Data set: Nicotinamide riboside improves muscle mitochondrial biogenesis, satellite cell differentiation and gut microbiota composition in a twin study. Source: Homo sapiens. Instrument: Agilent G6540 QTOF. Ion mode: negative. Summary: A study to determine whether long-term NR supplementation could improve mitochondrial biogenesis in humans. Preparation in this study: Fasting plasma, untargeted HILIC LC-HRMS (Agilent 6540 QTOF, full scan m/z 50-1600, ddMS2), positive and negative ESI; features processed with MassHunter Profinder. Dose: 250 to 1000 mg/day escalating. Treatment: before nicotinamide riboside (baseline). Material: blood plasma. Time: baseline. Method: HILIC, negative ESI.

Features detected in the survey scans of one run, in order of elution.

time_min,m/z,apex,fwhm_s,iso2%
9.47,582.997,9.8e2,29,-
9.47,532.998,9.2e2,13,-
9.48,585.000,9.0e2,29,-
9.49,302.989,9.9e2,17,-
9.49,324.994,9.5e2,5,-
9.51,376.990,1.1e3,33,-
9.51,218.988,9.4e2,21,-
9.53,522.999,1.0e3,56,-
9.53,530.994,9.2e2,12,-
9.53,450.995,9.2e2,8,-
9.54,416.997,1.1e3,17,-
9.54,240.991,9.8e2,4,-
9.56,350.991,1.0e3,19,-
9.59,568.993,9.1e2,5,-
9.60,258.999,9.2e2,9,-
9.61,540.993,9.2e2,31,-
9.63,244.986,1.2e3,24,-
9.63,466.997,1.0e3,15,-
9.63,390.996,9.7e2,12,-
9.64,484.997,1.0e3,18,-
9.64,434.996,9.4e2,8,-
9.64,394.992,9.1e2,30,-
9.64,569.001,8.9e2,19,-
9.66,341.001,1.0e3,13,-
9.66,649.001,1.0e3,17,-
9.66,302.990,9.1e2,12,-
9.67,458.991,9.0e2,9,-
9.68,394.995,1.1e3,2,-
9.68,451.000,9.8e2,6,-
9.69,318.989,1.1e3,32,-
9.69,501.002,9.4e2,10,-
9.70,296.997,9.2e2,7,-
9.70,180.988,9.0e2,7,-
9.71,534.995,1.1e3,32,-
9.71,464.998,9.4e2,37,-
9.71,400.998,9.2e2,11,-
9.71,336.992,9.1e2,13,-
9.71,250.994,8.9e2,7,-
9.72,322.995,1.1e3,6,-
9.72,695.001,9.6e2,28,-
9.73,548.998,1.2e3,15,-
9.74,356.996,1.2e3,31,-
9.74,368.993,1.0e3,15,-
9.74,230.988,9.4e2,4,-
9.75,374.992,1.1e3,20,-
9.75,259.002,9.9e2,6,-
9.76,452.997,1.2e3,24,-
9.76,356.988,9.3e2,7,-
9.77,390.998,1.1e3,33,-
9.77,400.991,9.8e2,5,-
9.78,502.992,1.0e3,5,-
9.78,378.998,9.5e2,16,-
9.79,629.002,9.8e2,34,-
9.79,294.987,8.9e2,14,-
9.80,406.996,1.1e3,4,-
9.80,482.997,1.0e3,37,-
9.81,338.993,1.0e3,11,-
9.81,582.993,9.7e2,8,-
9.82,368.988,1.0e3,9,-
9.82,388.993,9.3e2,25,-
9.83,472.997,9.0e2,18,-
9.84,617.000,9.0e2,32,-
9.85,434.995,9.6e2,10,-
9.85,418.992,8.9e2,20,-
9.86,568.992,9.0e2,9,-
9.86,226.995,8.9e2,13,-
9.87,384.995,1.0e3,12,-
9.87,314.991,8.8e2,22,-
9.88,440.995,1.2e3,38,-
9.88,556.997,9.2e2,34,-
9.89,456.998,1.1e3,6,-
9.89,376.993,9.4e2,17,-
9.90,602.996,9.7e2,15,-
9.90,334.991,9.2e2,9,-
9.91,228.992,1.0e3,17,-
9.91,340.997,9.9e2,29,-
9.91,400.991,9.3e2,6,-
9.91,342.994,8.9e2,11,-
9.92,350.991,1.2e3,11,-
9.92,268.987,1.2e3,51,-
9.92,486.992,8.9e2,7,-
9.94,326.990,1.3e3,65,-
9.94,497.002,9.3e2,15,-
9.94,446.994,9.1e2,9,-
9.94,426.988,8.9e2,13,-
9.96,296.998,1.1e3,29,-
9.96,530.997,1.1e3,10,-
9.96,584.999,1.0e3,57,-
9.97,436.995,1.1e3,24,-
9.97,288.996,9.1e2,6,-
9.97,454.996,9.0e2,7,-
9.98,376.986,9.5e2,5,-
9.99,400.998,1.1e3,8,-
10.01,505.000,9.0e2,16,-
10.02,314.990,9.2e2,10,-
10.03,294.986,1.1e3,13,-
10.03,470.997,9.1e2,5,-
10.04,318.985,1.3e3,12,-
10.05,522.998,1.0e3,6,-
10.05,410.994,9.9e2,9,-
10.06,432.992,1.0e3,9,-
10.07,416.996,9.8e2,42,-
10.08,244.988,1.3e3,19,-
10.08,490.994,1.1e3,17,-
10.08,500.996,9.5e2,7,-
10.08,284.996,8.9e2,6,-
10.09,648.999,9.3e2,16,-
10.11,434.993,9.9e2,15,-
10.12,374.991,1.2e3,37,-
10.12,256.988,1.0e3,9,-
10.12,322.992,9.1e2,10,-
10.14,318.990,9.3e2,6,-
10.14,600.993,9.2e2,6,-
10.15,132.868,1.0e3,9,-
10.17,686.999,1.0e3,4,-
10.17,520.997,9.1e2,15,-
10.19,344.983,9.3e2,6,-
10.20,302.991,1.2e3,21,-
10.20,458.990,1.1e3,4,-
10.21,368.991,1.1e3,27,-
10.21,470.995,9.6e2,25,-
10.22,390.998,1.3e3,34,-
10.22,374.988,1.1e3,9,-
10.23,531.002,1.1e3,7,-
10.25,276.992,1.2e3,19,-
10.25,440.998,1.1e3,26,-
10.25,180.988,9.9e2,16,-
10.25,454.993,9.3e2,19,-
10.26,218.988,1.0e3,18,-
10.26,372.997,1.0e3,6,-
10.27,500.995,9.0e2,28,-
10.28,426.990,9.4e2,6,-
10.29,326.990,1.1e3,26,-
10.29,400.995,1.0e3,8,-
10.29,439.000,1.0e3,10,-
10.29,610.999,8.9e2,25,-
10.30,394.991,1.1e3,24,-
10.30,412.993,8.8e2,2,-
10.31,783.001,9.1e2,8,-
10.32,432.996,1.2e3,20,-
10.32,490.994,1.1e3,34,-
10.32,258.998,1.0e3,16,-
10.33,604.998,9.8e2,38,-
10.33,450.992,9.4e2,16,-
10.34,452.997,1.0e3,6,-
10.35,294.986,1.3e3,16,-
10.35,418.993,1.2e3,10,-
10.35,665.002,9.4e2,29,-
10.35,528.997,9.1e2,34,-
10.35,593.003,8.9e2,9,-
10.36,318.985,1.2e3,5,-
10.36,384.995,9.9e2,32,-
10.38,341.003,9.6e2,12,-
10.38,339.002,9.1e2,6,-
10.39,587.000,9.9e2,35,-
10.40,314.989,9.0e2,18,-
10.41,520.990,9.5e2,2,-
10.41,487.000,9.3e2,13,-
10.41,370.998,9.2e2,5,-
10.42,180.988,9.9e2,9,-
10.43,581.007,8.9e2,5,-
10.44,516.995,9.5e2,7,-
10.46,537.003,9.0e2,20,-
10.47,392.994,1.0e3,7,-
10.47,644.993,9.6e2,17,-
10.48,1033.987,1.2e3,28,-
10.49,565.000,1.0e3,14,-
10.49,428.995,9.3e2,12,-
10.50,471.003,1.1e3,4,-
10.51,368.993,1.1e3,25,-
10.51,518.998,1.1e3,15,-
10.54,316.993,9.8e2,15,-
10.54,506.996,9.2e2,31,-
10.55,180.974,1.3e3,23,-
10.55,154.975,9.5e2,14,-
10.56,681.002,1.0e3,32,-
10.56,406.995,9.3e2,6,-
10.58,336.990,1.4e3,9,-
10.58,466.998,9.2e2,32,-
10.59,482.995,1.1e3,13,-
10.59,579.003,8.9e2,17,-
10.59,521.002,8.8e2,4,-
10.60,374.993,1.2e3,14,-
10.60,350.993,1.1e3,44,-
10.60,514.995,1.0e3,37,-
10.61,530.993,1.0e3,21,-
10.61,470.991,1.0e3,4,-
10.61,334.994,9.2e2,16,-
10.62,418.992,8.8e2,15,-
10.65,314.989,1.2e3,17,-
10.66,404.992,9.5e2,9,-
10.67,428.998,9.6e2,10,-
10.68,484.996,9.7e2,11,-
10.69,504.998,8.8e2,8,-
10.71,358.993,1.0e3,4,-
10.72,396.995,8.8e2,12,-
10.73,324.995,9.0e2,4,-
10.74,626.992,8.9e2,7,-
10.75,268.987,1.2e3,12,-
10.76,438.995,1.1e3,28,-
10.77,380.995,9.7e2,17,-
10.77,366.996,9.7e2,12,-
10.78,316.987,9.6e2,19,-
10.78,428.991,9.0e2,7,-
10.79,358.996,1.2e3,35,-
10.79,549.000,8.9e2,10,-
10.80,450.990,1.2e3,13,-
10.80,300.993,1.0e3,34,-
10.80,404.998,9.6e2,7,-
10.81,376.991,1.4e3,8,-
10.81,444.994,9.9e2,9,-
10.81,396.999,8.8e2,6,-
10.82,296.996,9.2e2,17,-
10.82,318.992,9.0e2,8,-
10.83,420.995,1.2e3,14,-
10.83,332.996,1.1e3,12,-
10.83,503.003,9.4e2,4,-
10.84,500.994,1.1e3,7,-
10.84,512.997,1.0e3,9,-
10.85,338.994,1.0e3,3,-
10.85,554.999,9.7e2,23,-
10.86,356.995,1.3e3,57,-
10.86,390.993,1.1e3,5,-
10.87,549.006,1.2e3,7,-
10.87,324.995,1.1e3,6,-
10.87,723.006,1.1e3,9,-
10.87,302.987,9.6e2,6,-
10.87,430.995,9.4e2,5,-
10.88,360.992,1.4e3,13,-
10.88,464.998,1.1e3,4,-
10.88,694.993,1.0e3,12,-
10.88,410.994,9.7e2,9,-
10.88,646.993,9.0e2,4,-
10.89,601.003,1.0e3,13,-
10.89,280.985,9.2e2,11,-
10.90,558.992,1.1e3,10,-
10.90,456.995,1.1e3,36,-
10.90,801.007,1.1e3,10,-
10.90,448.995,9.9e2,11,-
10.90,650.999,9.8e2,8,-
10.90,750.997,9.2e2,9,-
10.91,482.994,1.1e3,12,-
10.91,620.998,1.1e3,17,-
10.91,560.996,1.0e3,13,-
10.92,262.995,1.1e3,10,-
10.92,573.001,9.6e2,7,-
10.92,1005.006,9.3e2,13,-
10.93,745.002,9.3e2,17,-
10.93,915.004,9.2e2,10,-
10.94,278.990,1.1e3,18,-
10.94,534.996,1.1e3,15,-
10.94,664.997,1.0e3,29,-
10.94,352.991,1.0e3,6,-
10.94,334.989,1.0e3,10,-
10.94,548.994,9.9e2,6,-
10.94,342.994,9.3e2,3,-
10.94,600.995,8.9e2,7,-
10.95,462.994,1.2e3,4,-
10.95,724.997,9.1e2,6,-
10.96,378.996,1.3e3,11,-
10.96,510.996,1.2e3,15,-
10.96,416.993,1.2e3,10,-
10.97,412.994,1.3e3,20,-
10.97,569.003,1.2e3,4,-
10.97,648.996,1.0e3,12,-
10.98,562.997,1.3e3,16,-
10.98,689.003,1.2e3,6,-
10.98,474.992,1.2e3,19,-
10.98,428.999,1.2e3,16,-
10.98,250.994,1.2e3,12,-
10.98,404.994,1.1e3,13,-
10.98,426.995,9.8e2,7,-
10.98,843.002,9.5e2,32,-
10.99,554.998,1.4e3,8,-
10.99,365.000,1.1e3,5,-
10.99,524.990,1.1e3,7,-
10.99,719.005,1.0e3,25,-
10.99,797.000,9.2e2,19,-
10.99,943.000,9.0e2,5,-
10.99,881.002,8.9e2,11,-
11.00,410.995,1.3e3,14,-
11.00,470.992,1.3e3,7,-
11.00,454.994,1.3e3,14,-
11.00,688.995,1.2e3,10,-
11.00,388.994,1.1e3,9,-
11.00,694.998,1.0e3,10,-
11.00,865.006,9.3e2,10,-
11.01,588.995,1.3e3,18,-
11.01,602.997,1.3e3,8,-
11.01,354.995,1.2e3,21,-
11.01,286.975,1.2e3,3,-
11.01,386.993,1.1e3,12,-
11.01,476.989,1.1e3,17,-
11.01,246.999,1.0e3,12,-
11.01,786.999,1.0e3,24,-
11.01,352.987,9.6e2,4,-
11.02,368.992,1.3e3,4,-
11.02,536.995,1.3e3,16,-
11.02,414.998,1.2e3,10,-
11.02,436.992,1.1e3,18,-
11.02,312.992,1.0e3,18,-
11.02,917.005,9.3e2,35,-
11.03,580.997,1.4e3,13,-
11.03,430.992,1.4e3,8,-
11.03,306.996,1.3e3,28,-
11.03,250.997,1.3e3,4,-
11.03,661.002,1.3e3,28,-
11.03,362.993,1.1e3,18,-
11.03,668.999,1.1e3,20,-
11.03,290.993,1.1e3,7,-
11.03,747.008,1.1e3,9,-
11.03,721.005,1.0e3,10,-
11.03,847.002,9.1e2,14,-
11.04,615.003,1.3e3,5,-
11.04,506.998,1.2e3,4,-
11.04,863.003,1.1e3,19,-
11.04,771.010,1.1e3,5,-
11.04,753.001,1.1e3,7,-
11.04,698.996,1.0e3,6,-
11.04,787.005,9.6e2,5,-
11.04,717.002,9.5e2,15,-
11.04,933.006,8.9e2,19,-
11.05,484.996,1.4e3,14,-
11.05,438.994,1.3e3,12,-
11.05,478.998,1.3e3,12,-
11.05,472.993,1.2e3,7,-
11.05,534.997,1.2e3,12,-
11.05,515.000,1.1e3,5,-
11.05,873.004,1.0e3,18,-
11.05,770.998,9.2e2,11,-
11.05,815.011,9.1e2,12,-
11.05,861.008,8.9e2,14,-
11.06,316.990,1.4e3,9,-
11.06,421.000,1.3e3,7,-
11.06,240.991,1.3e3,21,-
11.06,512.996,1.2e3,14,-
11.06,380.998,1.2e3,15,-
11.06,496.996,1.2e3,23,-
11.06,286.988,1.0e3,6,-
11.06,748.998,9.8e2,19,-
11.07,530.999,1.4e3,18,-
11.07,280.987,1.4e3,9,-
11.07,482.995,1.3e3,4,-
11.07,364.994,1.2e3,12,-
11.07,715.001,1.1e3,20,-
11.08,568.996,1.4e3,7,-
11.08,623.001,1.2e3,20,-
11.08,750.997,9.7e2,5,-
11.08,270.999,9.3e2,17,-
11.08,881.014,9.0e2,5,-
11.08,260.995,8.9e2,5,-
11.09,424.993,1.4e3,31,-
11.09,601.002,1.2e3,11,-
11.09,402.990,1.2e3,8,-
11.09,795.001,1.2e3,23,-
11.09,274.995,1.2e3,5,-
11.09,871.010,9.9e2,18,-
11.09,805.010,9.2e2,4,-
11.10,748.993,1.1e3,6,-
11.10,1037.006,1.1e3,11,-
11.10,113.989,9.3e2,28,-
11.11,711.005,1.2e3,22,-
11.11,649.004,1.2e3,9,-
11.11,528.999,1.2e3,18,-
11.11,683.000,1.1e3,18,-
11.11,442.995,1.1e3,23,-
11.11,420.993,9.7e2,3,-
11.11,855.005,9.7e2,28,-
11.11,593.006,9.7e2,6,-
11.11,328.997,9.4e2,6,-
11.12,518.994,1.3e3,18,-
11.12,766.998,1.3e3,10,-
11.12,739.005,1.3e3,28,-
11.12,674.998,1.2e3,28,-
11.12,278.994,1.0e3,12,-
11.13,572.997,1.4e3,32,-
11.13,398.997,1.4e3,34,-
11.13,488.997,1.3e3,21,-
11.13,348.992,1.3e3,17,-
11.13,578.999,1.3e3,17,-
11.13,274.991,1.2e3,17,-
11.13,877.008,1.0e3,8,-
11.13,823.007,9.9e2,12,-
11.13,727.011,9.7e2,4,-
11.14,632.999,1.4e3,20,-
11.14,703.003,1.3e3,21,-
11.14,746.997,1.1e3,10,-
11.14,735.003,1.0e3,20,-
11.14,880.999,9.5e2,4,-
11.14,975.013,9.3e2,5,-
11.15,621.001,1.3e3,9,-
11.15,770.997,1.2e3,18,-
11.15,362.998,1.2e3,7,-
11.15,665.007,1.1e3,5,-
11.15,254.990,1.1e3,17,-
11.15,603.001,1.0e3,6,-
11.16,446.994,1.4e3,19,-
11.16,370.996,1.4e3,37,-
11.16,613.000,1.4e3,33,-
11.16,498.999,1.4e3,24,-
